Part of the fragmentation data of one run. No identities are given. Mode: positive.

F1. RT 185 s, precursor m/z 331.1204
272.1863(100)
137.0965(24)
236.1634(17)
273.1941(13)
123.0463(11)
154.1242(9)
172.1349(7)
100.0764(7)
247.0783(7)
235.0747(6)
231.0547(6)
265.0874(6)
138.0928(5)
101.0615(5)
112.0771(5)
107.0490(5)
109.1016(4)
119.0860(4)
213.0443(4)
173.1319(4)
249.0641(4)
226.1835(3)

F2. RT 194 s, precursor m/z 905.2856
905.2828(100)
903.2721(16)
283.1158(12)

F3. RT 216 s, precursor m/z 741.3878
741.3879(100)
415.1656(27)
387.0767(17)
263.0802(11)
369.0673(8)
245.0703(7)
557.1664(6)
416.1672(4)
555.1569(3)
388.0823(2)
343.0887(2)
558.1707(2)
227.0588(2)
509.1463(1)
295.0677(1)
551.1855(1)
571.1709(1)
246.0755(1)
533.1411(1)
551.2318(1)
315.1074(1)
433.1682(1)

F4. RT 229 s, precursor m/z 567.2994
567.2982(100)
564.2908(28)
564.7913(25)
133.0886(13)
565.2947(13)
89.0604(10)
137.0586(8)
437.2409(8)
387.0755(8)
177.0589(7)
261.1295(6)
365.1796(6)
151.0347(6)
149.0619(6)
161.0629(6)
199.0971(5)
110.0716(5)
73.0305(5)
325.0728(5)
305.1578(5)
159.0796(5)
367.2157(5)

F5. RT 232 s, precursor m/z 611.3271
611.3233(100)
608.3181(28)
608.8171(17)
609.3213(9)
133.0868(8)
437.2383(5)
586.3076(4)
609.8192(4)
89.0590(3)
261.1333(3)
349.1818(3)
481.2562(3)
393.2088(2)
305.1630(2)
173.0844(2)
452.1817(2)
287.1481(2)
309.0791(2)
164.0744(2)
303.1641(2)
217.1037(2)
586.8080(2)

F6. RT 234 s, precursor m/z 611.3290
611.3256(100)
608.3165(16)
133.0856(15)
608.8141(12)
89.0615(9)
609.3170(7)
393.2090(4)
609.8231(4)
177.1126(4)
349.1762(4)
173.0789(4)
305.1601(4)
436.1882(4)
481.2650(3)
124.0739(3)
533.1057(3)
507.1421(3)
239.1505(3)
156.0720(3)
586.3092(3)
328.1299(2)
311.0739(2)

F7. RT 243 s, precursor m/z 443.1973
259.0866(100)
277.0974(71)
241.0742(56)
278.0982(13)
260.0865(10)
160.0961(10)
242.0779(9)
223.0710(8)
372.2378(7)
136.0624(6)
441.2572(6)
443.1944(6)
295.1068(5)
142.0865(5)
302.2006(5)
440.3015(5)
101.0620(5)
237.1067(5)
203.0655(4)
239.0883(4)
185.0475(4)
206.1216(4)

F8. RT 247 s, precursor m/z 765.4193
765.4158(100)
762.9083(14)
762.4050(11)
133.0882(10)
393.2052(5)
437.2379(4)
526.2905(3)
137.0579(3)
341.0992(3)
89.0608(3)
203.0791(3)
763.9131(3)
481.2609(3)
763.4052(3)
305.1537(3)
261.1364(3)
133.0635(3)
139.0730(3)
718.3716(3)
177.1181(2)
749.3236(2)
536.1423(2)

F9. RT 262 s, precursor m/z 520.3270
520.3281(100)
477.1242(6)
402.2639(4)
420.2765(4)
121.1003(3)
343.0871(2)
355.0785(2)
384.2619(2)
145.1034(2)
123.0418(2)
478.1110(2)
301.1467(2)
518.3159(2)
235.1425(2)
163.0770(2)
462.0909(2)
517.2735(2)
137.0975(2)
403.2644(2)
101.0607(2)
123.0824(2)
370.2028(2)

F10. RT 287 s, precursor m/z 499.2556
305.1274(100)
287.1173(60)
269.1070(36)
306.1307(14)
323.1396(11)
251.0959(8)
288.1209(8)
499.2580(7)
270.1112(6)
331.0807(5)
159.1175(3)
237.1081(3)
324.1410(2)
195.1006(2)
107.0865(2)
271.1120(2)
404.2848(2)
307.1349(2)
187.1470(2)
257.1060(2)
231.0914(2)
195.0749(2)

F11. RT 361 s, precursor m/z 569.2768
569.2763(100)
299.2608(12)
567.2596(11)
267.1193(8)
181.0858(7)
541.2837(7)
123.0401(7)
137.0591(7)
510.2581(7)
509.2498(6)
97.0658(6)
158.0796(6)
179.0660(5)
122.0603(5)
197.0797(5)
195.1030(5)
409.2276(5)
179.1068(4)
327.1334(4)
507.2546(4)
518.2794(4)
567.3055(4)

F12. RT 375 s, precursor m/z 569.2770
569.2750(100)
567.2592(18)
123.0454(13)
497.2923(11)
251.1250(10)
137.0594(8)
537.2476(8)
567.3577(8)
295.1549(7)
494.2238(7)
409.2115(7)
267.1226(6)
149.1341(6)
523.2318(6)
121.1005(6)
192.0758(6)
542.2833(6)
138.0665(6)
197.1339(6)
521.2288(6)

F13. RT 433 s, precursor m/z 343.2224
343.2212(100)
341.2654(14)
209.0827(9)
183.0617(6)
341.2210(5)
326.3120(4)

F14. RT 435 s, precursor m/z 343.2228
343.2217(100)
341.2666(17)
209.0768(6)
123.0475(6)
95.0857(6)
93.0665(5)
198.2364(5)

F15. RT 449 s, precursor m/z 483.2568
237.1091(100)
123.0417(94)
481.3621(68)
181.0836(65)
195.0977(60)
209.1142(48)
481.2869(48)
277.1410(46)
179.0699(43)
480.3492(43)
265.1082(33)
179.1056(32)
133.0879(32)
311.1481(30)
261.1904(30)
481.2392(28)
115.0762(28)
351.1829(28)
293.1394(27)

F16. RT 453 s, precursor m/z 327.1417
186.2216(100)
325.1621(40)
123.0816(35)
184.2076(33)
237.1084(32)
95.0156(24)
121.0608(22)
255.1240(20)

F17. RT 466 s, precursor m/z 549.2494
523.2708(100)
549.2496(50)
524.2734(30)
423.2548(12)
495.2722(11)
211.0938(10)
435.2129(10)
525.2676(9)
521.2535(8)
451.2611(8)
547.3954(8)
450.2338(7)
546.4116(7)
477.2279(7)
478.2397(6)
209.0792(6)
179.0683(6)
463.2124(6)
505.2651(5)
496.2747(5)
121.0299(5)
422.2414(5)

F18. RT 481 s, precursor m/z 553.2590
553.2571(100)
551.2634(12)
237.1099(10)
123.0415(6)
181.0816(5)
235.1331(4)
419.1889(4)
295.1624(4)
251.1256(4)
295.1205(4)
197.0768(4)
351.1782(3)
269.1325(3)
267.1198(3)
223.0971(3)
165.0535(3)
307.1557(3)
249.1119(3)
137.0546(3)
164.0796(3)
379.1695(3)
523.2719(3)

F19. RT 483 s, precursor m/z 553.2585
553.2559(100)
551.2677(14)
123.0425(11)
237.1060(11)
193.0830(9)
251.1280(6)
267.1241(6)
307.1486(6)
293.1382(6)
307.1160(6)
269.1329(5)
419.1812(5)
137.0574(4)
265.1039(4)
295.1493(4)
181.0841(4)
95.0847(4)
221.1131(4)
311.1476(4)
197.0796(3)
123.0824(3)

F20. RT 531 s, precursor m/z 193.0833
124.0876(100)

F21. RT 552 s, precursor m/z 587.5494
587.5478(100)
123.0425(10)
137.0560(5)
181.0832(5)
585.2853(5)
195.1010(5)
251.1232(5)
211.0928(4)
223.0962(4)
237.1101(4)
329.1542(4)
267.1198(4)
295.1515(3)
179.0703(3)
197.0800(3)
97.0668(3)
323.1470(3)
249.1041(3)
209.0792(3)
253.1394(3)
313.1609(3)
239.0894(2)

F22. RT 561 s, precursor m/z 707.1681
707.1684(100)
123.0431(10)
237.1089(9)
181.0838(9)
137.0598(7)
179.0659(6)
251.1277(6)
277.1409(5)
705.3808(4)
295.1476(4)
369.1901(4)
379.2034(4)
197.0800(4)
705.3496(4)
399.1925(4)
271.1133(4)
321.1290(4)
265.1048(3)
425.2138(3)
191.0353(3)
365.1966(3)
311.1486(3)

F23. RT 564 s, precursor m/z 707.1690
707.1703(100)
123.0428(11)
329.1546(7)
237.1121(7)
209.0809(6)
295.1502(6)
163.0745(5)
251.1246(5)
197.0809(5)
211.0946(5)
181.0843(5)
401.2198(4)
705.4598(4)
269.1339(4)
353.1930(4)
353.1586(4)
369.1860(4)
195.1018(3)
221.1165(3)
309.1291(3)
205.0859(3)
177.0900(3)

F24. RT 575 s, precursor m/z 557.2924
123.0421(100)
237.1093(71)
181.0846(63)
195.1006(58)
295.1524(56)
309.1681(41)
223.0960(36)
197.0797(36)
251.1266(31)
235.1321(30)
255.1224(29)
137.0586(28)
163.0723(28)
239.1221(27)
179.0695(23)
209.0796(23)
267.1220(22)
193.0850(21)
311.1478(20)
221.1141(19)
555.3080(19)
307.1521(17)

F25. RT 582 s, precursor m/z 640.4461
640.4446(100)
237.1121(13)
123.0416(11)
295.1513(11)
209.0780(8)
181.0840(8)
137.0579(7)
195.1004(7)
337.1650(7)
197.0784(7)
223.0931(6)
323.1479(6)
235.1318(5)
353.1956(5)
267.1201(5)
311.1491(5)
351.1829(5)
367.1758(4)
325.1680(4)
341.1547(4)
369.1873(4)
177.0893(4)

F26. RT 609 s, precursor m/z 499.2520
237.1104(100)
123.0417(57)
181.0845(56)
195.1000(49)
295.1525(41)
137.0585(40)
251.1249(29)
235.1304(27)
179.0686(26)
197.0784(23)
499.2469(23)
255.1196(22)
223.0952(20)
209.0808(20)
309.1287(18)
311.1486(18)
369.1877(18)
309.1674(17)
193.0839(17)
497.2712(16)
267.1207(15)
325.1580(14)

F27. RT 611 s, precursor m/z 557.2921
123.0423(100)
237.1100(74)
295.1497(50)
311.1485(47)
195.1001(43)
197.0780(37)
235.1299(37)
181.0851(37)
193.0857(32)
251.1251(32)
137.0574(31)
179.0679(28)
557.2900(27)
253.1050(25)
226.9511(21)
239.1239(19)
223.0932(19)
158.9660(19)
369.1876(18)
309.1671(17)
307.1555(17)
255.1187(17)

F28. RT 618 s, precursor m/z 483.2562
237.1105(100)
123.0413(49)
295.1530(43)
181.0842(39)
179.0672(31)
195.1005(31)
235.1329(26)
137.0577(23)
223.0957(23)
221.1147(20)
351.1795(19)
483.2509(18)
353.1917(17)
481.2612(17)
193.0844(17)
251.1262(16)
309.1659(14)
209.0785(14)
277.1448(13)
211.0936(13)
163.0726(12)
293.1372(12)

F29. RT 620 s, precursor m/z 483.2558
237.1089(100)
123.0426(68)
295.1526(67)
195.0992(56)
181.0844(44)
179.0685(32)
483.2524(27)
177.0883(27)
137.0570(26)
293.1355(26)
481.2392(25)
221.1162(24)
351.1785(23)
209.0779(23)
251.1246(22)
179.1062(21)
255.1200(21)
223.0924(20)
193.0842(20)
481.2757(20)
311.1824(19)
296.1553(18)

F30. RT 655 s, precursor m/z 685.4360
685.4356(100)
123.0428(4)
181.0837(3)
237.1102(3)
209.0789(2)
226.9521(2)
137.0580(2)
329.1582(2)
325.1628(2)
385.1840(2)
193.0853(2)
197.0798(2)
369.1894(2)
195.0981(2)
253.1019(2)
683.3536(2)
251.1246(2)
216.9257(2)
311.1473(2)
381.1917(1)
205.0405(1)
295.1536(1)

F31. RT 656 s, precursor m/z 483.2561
237.1099(100)
123.0425(62)
195.0985(51)
295.1530(45)
179.0685(38)
181.0844(38)
223.0950(33)
483.2554(27)
209.0785(25)
137.0584(24)
235.1301(22)
353.1945(19)
251.1272(19)
193.0852(19)
481.2411(18)
311.1475(17)
351.1801(17)
293.1710(17)
255.1196(17)
197.0781(16)
249.1115(15)
177.0881(15)

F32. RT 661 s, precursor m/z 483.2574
237.1098(100)
123.0428(66)
295.1526(56)
181.0840(51)
195.0998(42)
179.0695(36)
193.0833(35)
235.1330(32)
483.2526(30)
209.0796(29)
177.0903(23)
197.0801(21)
353.1911(20)
223.0932(19)
121.0631(19)
351.1778(18)
137.0584(17)
481.2724(17)
238.1164(17)
481.2430(17)
293.1357(16)
309.1666(15)

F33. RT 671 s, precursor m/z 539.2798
282.2801(100)
237.1106(33)
283.2817(23)
123.0424(21)
295.1523(21)
299.3048(19)
181.0848(18)
281.2958(18)
195.0994(13)
193.0834(12)
251.1269(10)
537.2642(9)
235.1289(9)
179.0683(8)
209.0781(8)
539.2833(8)
137.0578(8)
277.1401(7)
267.1189(7)
309.1664(7)
351.1772(7)
200.9530(7)

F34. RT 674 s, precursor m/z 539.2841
282.2803(100)
299.3070(18)
283.2830(17)
281.2962(13)
295.1520(12)
237.1093(10)
123.0424(10)
181.0851(9)
195.0999(8)
300.3103(6)
137.0568(6)
251.1268(6)
235.1303(5)
537.2599(5)
209.0794(5)
293.1360(5)
537.3032(5)
179.0688(5)
539.2791(5)
223.0953(4)
193.0834(4)
284.2939(4)

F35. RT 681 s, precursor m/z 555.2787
123.0419(100)
237.1096(97)
181.0849(86)
295.1508(72)
137.0576(65)
251.1243(62)
195.0994(57)
209.0800(54)
223.0939(51)
179.0691(48)
309.1679(48)
311.1449(47)
197.0791(46)
226.9497(45)
555.2744(44)
221.1158(42)
193.0831(39)
211.0949(39)
177.0903(38)
253.1449(37)
216.9221(37)
267.1172(34)

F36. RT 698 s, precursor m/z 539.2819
237.1102(100)
295.1526(68)
282.2814(67)
123.0421(57)
181.0838(52)
209.0784(42)
251.1271(34)
223.0957(33)
539.2811(33)
235.1320(33)
293.1344(32)
353.1939(32)
193.0837(30)
197.0806(30)
537.2483(30)
195.0988(28)
351.1763(26)
211.0959(25)
537.2908(25)
137.0577(23)
283.2834(23)
179.0694(22)

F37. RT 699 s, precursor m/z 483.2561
237.1106(100)
123.0426(77)
295.1520(50)
179.0680(50)
195.0995(44)
181.0852(41)
137.0582(33)
235.1308(29)
193.0841(29)
209.0795(28)
223.0944(26)
251.1237(25)
177.0908(19)
121.0632(18)
483.2567(17)
293.1373(17)
481.2711(16)
197.0781(15)
183.0626(15)
165.0536(14)
238.1153(14)
255.1215(13)

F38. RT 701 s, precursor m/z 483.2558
237.1106(100)
123.0418(78)
295.1521(76)
195.0993(62)
179.0684(58)
181.0836(42)
481.2718(37)
223.0947(36)
235.1300(36)
481.2402(35)
193.0842(35)
137.0582(32)
177.0896(28)
351.1735(26)
221.1146(26)
251.1254(26)
209.0778(26)
483.2516(26)
197.0784(24)
163.0738(21)
309.1301(19)
165.0522(18)

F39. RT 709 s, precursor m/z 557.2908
123.0422(100)
195.0997(94)
237.1100(91)
181.0847(84)
137.0584(67)
197.0788(66)
295.1531(58)
235.1295(54)
209.0783(51)
255.1182(48)
253.1414(45)
179.0675(43)
311.1456(42)
193.0849(38)
251.1269(36)
557.2950(34)
226.9519(34)
351.1777(32)
353.1949(32)
223.0929(31)
297.1331(27)
309.1675(27)

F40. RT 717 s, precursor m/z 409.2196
237.1100(100)
179.0680(65)
409.2171(41)
223.0958(36)
351.1776(31)
195.0988(31)
407.2042(28)
193.0847(27)
123.0422(25)
295.1502(23)
181.0829(22)
235.1337(21)
293.1363(19)
349.1625(18)
349.1994(18)
277.1395(17)
291.1570(17)
179.1041(15)
238.1131(14)
221.1148(13)
407.2373(13)
177.0880(13)

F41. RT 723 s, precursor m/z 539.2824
237.1086(100)
295.1526(65)
181.0837(57)
123.0420(56)
537.2612(43)
223.0949(42)
251.1262(42)
200.9507(37)
351.1778(36)
235.1308(35)
539.2841(33)
209.0779(32)
179.0664(32)
195.0990(32)
177.0917(30)
137.0578(30)
353.1944(28)
537.3003(28)
295.1179(28)
293.1338(24)
282.2809(23)
139.0734(22)

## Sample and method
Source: Rhinoceros unicornis
Instrument: maXis
Preparation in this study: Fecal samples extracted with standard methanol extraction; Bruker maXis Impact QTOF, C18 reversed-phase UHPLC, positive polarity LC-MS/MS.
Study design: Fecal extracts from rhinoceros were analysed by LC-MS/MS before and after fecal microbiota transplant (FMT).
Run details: method: maXis C18 UHPLC positive; extract: methanol; material: feces
Data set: SD Zoo - Rhino FMT - Maxis
Tags: Rhino, fecal
MassIVE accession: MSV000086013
